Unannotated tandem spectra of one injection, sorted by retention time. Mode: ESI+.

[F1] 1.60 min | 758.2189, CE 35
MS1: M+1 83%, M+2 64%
91.0568|142  149.0440|245  167.0545|156  221.0834|147  225.0420|190  239.0938|175  281.0498|248  285.0085|124  299.0605|999  324.9849|52  341.0155|86  344.9754|208  355.0688|228  359.0277|396  415.0358|208  429.0875|299  503.1064|312  758.2191|118

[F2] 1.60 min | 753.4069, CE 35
89.0589|15  133.0849|27  227.1997|15  474.1509|18  489.1784|20  490.1822|23  656.3157|14  666.4036|13  680.3179|31  684.5562|12  685.4320|27  695.3403|26  696.3478|149  711.3775|72  712.3037|17  712.3795|999  737.3663|11  753.4035|58

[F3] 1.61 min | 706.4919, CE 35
117.0908|81  221.8892|86  226.9452|70  256.0047|70  283.2640|95  304.3795|76  327.0786|164  383.1427|445  392.1730|72  439.2050|503  495.2683|999  551.3308|391  607.3932|474  663.4562|635

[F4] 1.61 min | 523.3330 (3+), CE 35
133.0851|280  173.4593|999  173.4681|187  177.1114|133  221.1383|98  258.0864|101  280.9846|84  282.6067|88  302.3347|113  482.1953|94  483.4274|88  511.3247|102  566.8793|90  805.6609|99  917.5524|104  1107.1974|100  1518.6200|107  1560.4288|120

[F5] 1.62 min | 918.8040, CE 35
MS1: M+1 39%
97.1004|254  105.0069|310  109.1002|389  168.8164|357  186.9772|379  243.2090|449  326.0546|471  601.5109|819  602.5204|999  669.0077|487  714.6373|536  807.0078|568  884.7682|897

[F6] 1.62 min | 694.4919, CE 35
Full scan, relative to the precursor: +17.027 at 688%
133.0851|220  166.8913|190  217.9279|228  327.0764|231  383.1398|424  439.2025|573  449.6817|205  470.4781|202  495.2648|971  507.5603|188  551.3261|550  607.3876|603  663.4513|999

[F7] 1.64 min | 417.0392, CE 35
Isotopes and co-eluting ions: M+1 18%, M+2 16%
84.0133|24  88.0210|174  116.0522|575  118.0481|33  124.9041|21  128.1427|46  172.1145|256  209.9037|20  229.9724|22  231.9700|127  245.2272|22  385.7206|21  417.0385|999

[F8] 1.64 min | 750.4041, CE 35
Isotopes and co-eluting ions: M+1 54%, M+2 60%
88.0752|15  440.2057|16  471.1497|10  472.1543|18  488.1833|24  496.2676|10  608.3923|16  654.3167|22  664.4531|28  678.3188|24  693.3442|15  694.3494|182  709.3762|49  710.3807|999  710.4544|16

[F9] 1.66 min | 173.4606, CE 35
50.0292|420  54.0766|410  71.3270|389  72.2922|395  78.4757|395  81.7563|383  86.1299|377  90.2832|397  115.2789|407  135.4243|489  137.4270|463  138.0804|386  173.4632|999

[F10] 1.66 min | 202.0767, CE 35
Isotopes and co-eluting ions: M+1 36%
58.9606|27  59.9681|30  84.0527|33  115.9135|31  198.9868|29  202.0767|999

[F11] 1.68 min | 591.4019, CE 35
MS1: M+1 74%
77.0994|589  81.0693|808  88.9383|485  89.0593|734  95.0851|631  109.1008|613  154.1732|607  261.2193|999  299.8504|607  311.0776|570  313.2720|612  332.0327|511  334.1567|537  346.8061|530  362.8389|559  408.8023|548  412.4896|637

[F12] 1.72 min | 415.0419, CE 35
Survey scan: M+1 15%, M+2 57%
82.9830|18  88.0210|179  106.9664|17  110.9183|18  116.0521|659  128.1426|60  132.9314|19  172.1145|343  225.9445|18  229.9718|117  275.7805|18  286.0341|38  415.0414|999

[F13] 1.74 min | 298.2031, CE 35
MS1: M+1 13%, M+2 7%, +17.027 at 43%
87.0435|999  90.0946|511  95.0627|484  99.9416|566  99.9501|579  118.0318|999  200.7968|562  286.7278|559

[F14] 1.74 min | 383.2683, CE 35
67.9054|776  120.1013|827  155.1624|920  162.8371|846  167.9178|946  253.8874|868  254.2455|977  324.7527|999

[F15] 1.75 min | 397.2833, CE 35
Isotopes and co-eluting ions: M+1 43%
81.0696|839  94.8733|800  100.0144|851  109.1006|817  112.8811|749  114.8370|803  134.8838|722  138.8421|891  230.1743|999  244.2449|864  251.0640|902

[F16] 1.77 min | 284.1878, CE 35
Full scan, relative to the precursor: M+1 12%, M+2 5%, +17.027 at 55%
77.9344|810  80.0788|792  91.8963|798  170.8656|880  274.1862|999

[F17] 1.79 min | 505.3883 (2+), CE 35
102.0669|86  117.0903|99  133.0852|999  177.1114|579  199.1244|200  221.1375|366  243.1504|89  265.1637|110  362.2218|402  362.7234|112  459.2802|91  503.3049|167  547.3317|164  564.3575|82  591.3572|188  608.3841|98  635.3829|130  652.4102|108

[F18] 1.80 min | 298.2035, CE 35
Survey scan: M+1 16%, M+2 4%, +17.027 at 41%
71.0851|999  84.0887|618  87.0436|766  186.8402|703  227.0882|638

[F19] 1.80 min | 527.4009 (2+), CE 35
133.0852|999  155.0982|96  173.4610|328  177.1112|462  199.1243|182  221.1373|300  243.1507|116  265.1632|96  341.3405|95  384.2347|416  384.7373|92  392.7480|112  510.4070|204  518.8862|122  547.3306|100  591.3563|177  635.3812|112  860.6639|138

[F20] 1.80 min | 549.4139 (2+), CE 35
117.0903|86  133.0853|999  173.4637|123  177.1115|497  199.1246|193  221.1376|290  243.1507|126  265.1639|97  341.3413|96  406.2483|185  406.7500|135  540.9026|95  547.3319|110  591.3569|114  635.3842|104  652.4105|106  679.4119|90  696.4363|114

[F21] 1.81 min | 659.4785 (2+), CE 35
138.8117|93  173.4550|281  173.4637|999  207.7482|98  227.1269|108  236.7026|102  246.3331|91  258.4696|103  374.0298|98  545.2319|103  567.9931|117  610.7579|128  626.4330|145  656.2557|113  832.7432|105  870.6155|111  1091.1941|104  1299.0956|130

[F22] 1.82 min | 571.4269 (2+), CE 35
117.0902|103  133.0850|999  173.4628|338  177.1111|420  221.1371|301  243.1504|136  341.3392|84  428.2603|141  428.7610|121  436.7729|101  554.4324|78  562.9103|119  591.3558|82  608.3844|77  635.3804|84  679.4076|94  696.4366|99  948.7134|82

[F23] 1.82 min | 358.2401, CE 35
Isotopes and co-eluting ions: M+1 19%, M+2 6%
61.0608|758  81.0693|721  93.0693|782  152.8783|766  161.0531|999  219.8670|818

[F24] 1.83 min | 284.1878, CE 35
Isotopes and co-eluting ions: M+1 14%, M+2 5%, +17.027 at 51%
58.5350|216  59.4619|219  61.5934|197  67.0804|191  73.0279|202  74.7404|185  110.9933|221  144.7700|243  173.4567|999  173.4658|484

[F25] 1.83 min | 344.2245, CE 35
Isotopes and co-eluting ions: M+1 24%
81.0695|350  88.0750|381  89.0593|999  93.0693|448  105.0690|317  106.0858|301  133.0855|698  133.1008|338  143.0219|272  152.1928|277  177.1121|301  273.1830|364  291.1943|473  294.7647|346  337.0647|306

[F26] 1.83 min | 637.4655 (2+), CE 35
117.0904|122  133.0851|999  173.4586|308  177.1112|545  199.1244|185  221.1373|352  341.3398|149  628.9536|102  629.4521|116  635.3807|89  740.4584|99  767.4702|95  828.5125|115  872.5399|115  992.7416|155  1037.7616|123  1080.7902|89  1125.8240|102

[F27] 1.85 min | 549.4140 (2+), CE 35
117.0905|103  133.0853|999  134.0888|107  173.4587|375  177.1114|405  199.1241|136  221.1375|250  341.3405|103  406.2475|117  406.7500|96  414.7607|82  540.9011|94  547.3317|98  591.3561|94  635.3814|115  696.4349|83  723.4368|89  904.6876|80

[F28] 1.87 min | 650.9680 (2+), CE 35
121.1160|135  132.2215|150  133.0851|509  146.8112|130  169.1778|137  173.4624|999  177.1113|228  180.8625|145  183.0396|142  201.0610|134  202.5988|186  221.1374|289  228.8300|167  259.1140|149  427.2454|201  576.7912|178  672.7474|185  1150.5157|178

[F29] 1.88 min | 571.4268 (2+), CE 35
117.0902|131  133.0851|999  173.4578|260  173.4655|155  177.1113|421  179.2171|116  202.8159|128  221.1377|214  279.9022|121  346.9141|126  355.7885|141  387.2913|122  582.5347|122  652.4075|217  774.5982|133  790.8431|122  874.7652|124  1015.2924|138

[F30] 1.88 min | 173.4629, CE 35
79.3476|427  80.5064|418  84.7440|437  147.3419|550  147.3522|882  147.3607|999  147.3706|576  147.3814|482  170.6386|468  173.4623|951

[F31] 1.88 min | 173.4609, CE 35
57.0695|999  67.0539|662  72.9371|638  77.0775|619  79.0263|682  163.1979|671

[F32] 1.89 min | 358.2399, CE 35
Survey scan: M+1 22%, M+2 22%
127.9009|951  154.1607|987  205.1188|937  223.8477|894  264.7800|850  342.0184|999

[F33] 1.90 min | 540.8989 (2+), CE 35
133.0852|999  147.3465|80  147.3553|94  147.3777|84  173.4618|124  177.1113|437  199.1241|128  221.1373|215  265.1631|74  327.1997|310  341.3396|74  380.8072|71  406.2469|72  523.4184|733  524.4217|169  591.3555|88  904.6835|88  1036.7617|88

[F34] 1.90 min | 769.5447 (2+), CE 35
133.0852|999  173.4555|212  173.4650|311  177.1113|520  199.1244|144  221.1374|284  243.1503|100  265.1635|107  309.1892|106  341.3406|237  385.3675|134  761.0314|126  761.5341|193  769.5424|420  917.5635|99  1212.8721|101  1256.8977|115  1301.9275|116

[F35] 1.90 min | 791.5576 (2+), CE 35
133.0852|999  134.0885|105  173.4636|140  175.0957|72  177.1112|489  178.1144|78  221.1373|240  309.1894|68  341.3405|130  342.3441|82  353.2158|72  385.3671|111  784.0457|134  793.0604|70  1005.6176|77  1169.8477|70  1301.9231|70  1345.9497|70

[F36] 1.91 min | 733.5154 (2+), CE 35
133.0852|999  155.0983|90  173.4611|629  177.1112|444  199.1243|108  221.1373|292  265.1633|87  309.1894|130  313.3092|155  353.2173|92  357.3352|93  397.2415|78  725.5021|136  733.5202|140  960.5959|87  1048.6420|83  1184.8451|81  1228.8612|85

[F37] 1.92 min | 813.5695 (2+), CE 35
177.1112|999  199.1243|200  221.1374|480  243.1504|152  341.3404|230  385.3672|152  805.5583|286  806.0571|323  815.0740|165  1169.8477|159  1213.8734|158  1257.9005|198  1301.9270|209  1302.9185|155  1345.9523|197  1389.9719|159  1434.0038|146  1435.0020|183

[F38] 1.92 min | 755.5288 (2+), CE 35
133.0852|999  134.0883|94  173.4550|171  173.4660|194  177.1112|568  199.1242|96  221.1374|211  265.1634|131  313.3088|224  357.3350|136  747.0151|126  747.5168|185  755.5282|307  960.5851|105  1004.6154|96  1141.8164|96  1184.8390|88  1229.8707|123

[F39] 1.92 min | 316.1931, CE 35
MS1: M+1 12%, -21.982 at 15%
58.0526|399  58.9436|363  75.0811|362  87.9070|434  92.0089|384  107.1467|391  152.0175|462  172.8466|409  208.9840|433  209.1371|397  215.7594|459  218.8014|426  220.1822|441  227.2338|477  253.1936|500  316.1893|999

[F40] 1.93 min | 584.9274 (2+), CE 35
116.0522|102  117.0903|88  133.0852|999  147.3566|82  147.3658|88  172.1145|366  173.4619|113  177.1113|447  221.1371|310  265.1641|87  283.1734|145  309.1898|93  337.1374|111  341.3405|110  371.2249|117  567.4466|169  992.7411|102  1124.8206|112

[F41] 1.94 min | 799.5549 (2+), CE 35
133.0852|999  173.4637|145  177.1113|497  221.1375|217  265.1637|81  309.1897|88  313.3093|121  357.3345|80  791.5400|202  799.5539|411  960.5873|96  1004.6194|88  1048.6469|78  1049.6445|81  1136.7039|83  1185.8455|80  1228.8829|85  1404.9597|77

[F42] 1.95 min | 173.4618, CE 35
66.9958|870  74.0032|999  86.9228|817  136.9286|888

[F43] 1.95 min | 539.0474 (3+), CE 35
173.4633|926  177.1114|999  199.1245|300  221.1379|507  243.1502|237  251.6635|294  265.1638|132  283.1736|122  309.1891|186  313.3092|178  327.1985|129  357.3355|195  371.2267|130  575.3956|133  696.7900|126  800.0514|148  1049.6177|140  1432.9415|139

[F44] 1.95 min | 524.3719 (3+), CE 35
133.0852|999  173.4580|673  173.4671|116  177.1113|522  221.1372|455  243.1501|123  265.1627|105  283.1740|96  331.7527|95  379.3477|95  515.8116|99  635.3818|110  636.3882|107  670.7694|101  960.5887|97  1113.4349|96  1443.3523|101  1562.9296|101

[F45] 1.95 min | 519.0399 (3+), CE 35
133.0852|555  147.3436|70  147.3524|102  147.3621|94  151.0962|73  173.4638|102  177.1113|307  199.1243|75  221.1376|117  239.1479|234  421.3515|999  422.3549|784  438.3785|173  439.3817|247  605.3270|75  795.9196|68  953.0399|67  1000.5150|69

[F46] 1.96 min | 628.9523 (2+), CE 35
117.0904|183  131.0698|65  133.0852|999  173.4555|164  173.4650|262  175.0957|77  177.1112|439  221.1372|269  309.1892|81  341.3405|137  353.2144|66  385.3670|93  415.2537|70  799.9523|65  899.5368|77  916.5645|72  948.7104|64  1212.8711|146

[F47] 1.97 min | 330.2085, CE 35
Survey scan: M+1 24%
95.0851|384  98.9837|999  105.0617|421  111.1123|413  184.9324|441  230.7379|425  251.1724|467  277.2156|511  330.2049|467

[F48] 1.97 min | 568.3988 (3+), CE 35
155.0980|174  173.4567|428  173.4661|315  177.1113|999  199.1245|369  221.1373|671  243.1502|307  251.6635|188  265.1636|252  283.1744|182  313.3083|206  353.2167|257  357.3336|187  612.8762|141  635.3837|160  723.4360|151  916.5613|209  1004.6176|158

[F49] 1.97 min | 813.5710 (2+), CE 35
147.3457|206  147.3551|339  147.3645|216  147.3733|206  177.1110|999  178.1144|289  221.1373|555  341.3395|231  717.5477|198  805.5576|461  806.0596|426  1005.6140|200  1048.6395|200  1137.6992|217  1301.9233|369  1345.9523|210  1380.8566|222  1389.9845|260

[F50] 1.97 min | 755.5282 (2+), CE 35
133.0851|999  173.4557|300  173.4655|351  175.0954|102  177.1111|513  199.1241|136  221.1371|234  243.1507|83  313.3087|107  357.3348|97  747.5156|88  755.5275|394  917.5661|102  1005.6203|96  1092.6724|108  1140.8101|102  1184.8380|125  1185.8361|80

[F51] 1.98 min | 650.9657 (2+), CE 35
117.0903|211  124.0801|77  131.0699|77  133.0852|999  173.4550|148  173.4644|359  177.1112|484  199.1240|175  221.1374|324  243.1506|78  283.1749|101  341.3414|109  553.4295|142  570.4551|164  571.4586|103  784.4927|104  992.7396|72  1256.9003|207

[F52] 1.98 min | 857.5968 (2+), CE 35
147.3478|331  147.3566|471  147.3655|185  173.4579|233  175.0957|190  177.1111|999  221.1370|325  229.6493|189  245.9451|193  309.1893|240  341.3420|310  418.2976|202  774.5151|201  849.5807|284  850.0911|292  1138.7036|212  1479.0242|218  1661.6631|217

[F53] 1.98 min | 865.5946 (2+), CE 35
151.6143|115  152.5104|119  173.4549|398  173.4647|999  177.1109|377  205.3273|133  221.1368|220  227.1417|130  243.1502|132  265.1630|199  313.3090|154  353.2159|179  386.4790|136  401.8927|142  624.5552|140  794.6216|162  865.6073|230  1624.2493|143

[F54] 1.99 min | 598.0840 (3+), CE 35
173.4557|295  173.4648|464  177.1113|999  199.1240|376  221.1363|335  243.1505|161  265.1626|201  284.7225|168  357.3358|230  473.3434|261  483.6307|159  518.3707|242  723.4369|214  740.4601|170  828.5126|193  921.3907|194  960.5806|199  1443.7264|191

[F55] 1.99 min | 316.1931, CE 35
58.0590|312  254.2142|371  271.2454|358  316.1896|999

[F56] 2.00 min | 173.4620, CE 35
51.9886|83  52.0120|83  57.4021|73  61.3146|82  66.9903|84  70.2960|82  81.5748|83  89.2734|79  109.7221|95  114.6315|94  123.6155|101  129.4558|87  162.4001|90  173.4580|999

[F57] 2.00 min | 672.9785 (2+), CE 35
131.0695|87  133.0851|999  173.4583|928  175.0957|87  177.1113|454  192.9525|93  221.1369|133  239.8025|95  240.3992|95  242.3192|87  339.7382|94  365.6002|87  437.7289|102  704.0152|108  707.3582|100  718.4419|98  1300.9193|399  1301.9268|134

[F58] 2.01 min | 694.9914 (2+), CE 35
133.0852|999  161.1163|67  173.4562|314  173.4658|290  175.0956|90  177.1113|436  199.1244|150  221.1374|323  265.1630|84  309.1890|93  341.3411|187  385.3666|105  614.4809|110  960.5889|87  1004.6159|78  1036.7543|99  1124.8147|102  1344.9452|262

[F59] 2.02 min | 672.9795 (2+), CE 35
131.0698|157  133.0853|999  173.4552|398  173.4649|691  177.1113|512  221.1377|299  283.2619|124  288.4377|105  343.1312|124  538.3226|147  640.9092|110  674.4810|271  763.4675|116  870.5706|111  1023.1899|120  1026.1250|110  1301.9213|463  1302.9264|305

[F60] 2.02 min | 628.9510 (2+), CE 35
119.1337|99  124.0800|103  131.0697|129  133.0853|957  143.0842|105  159.4506|101  160.1682|110  171.0816|111  173.4548|306  173.4640|999  177.1113|498  221.4541|123  234.4300|140  257.4266|131  357.2080|158  382.0336|138  456.1544|122  1013.6259|164

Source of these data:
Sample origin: Homo sapiens
MS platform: Obitrap ID-X Tribrid
Material: tibial bone
Method: HILIC, positive ESI, metabolomics
Decomposition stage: Fresh
Clinical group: deceased body donor
Time: 2-10 days (fresh, pre-placement)
Study: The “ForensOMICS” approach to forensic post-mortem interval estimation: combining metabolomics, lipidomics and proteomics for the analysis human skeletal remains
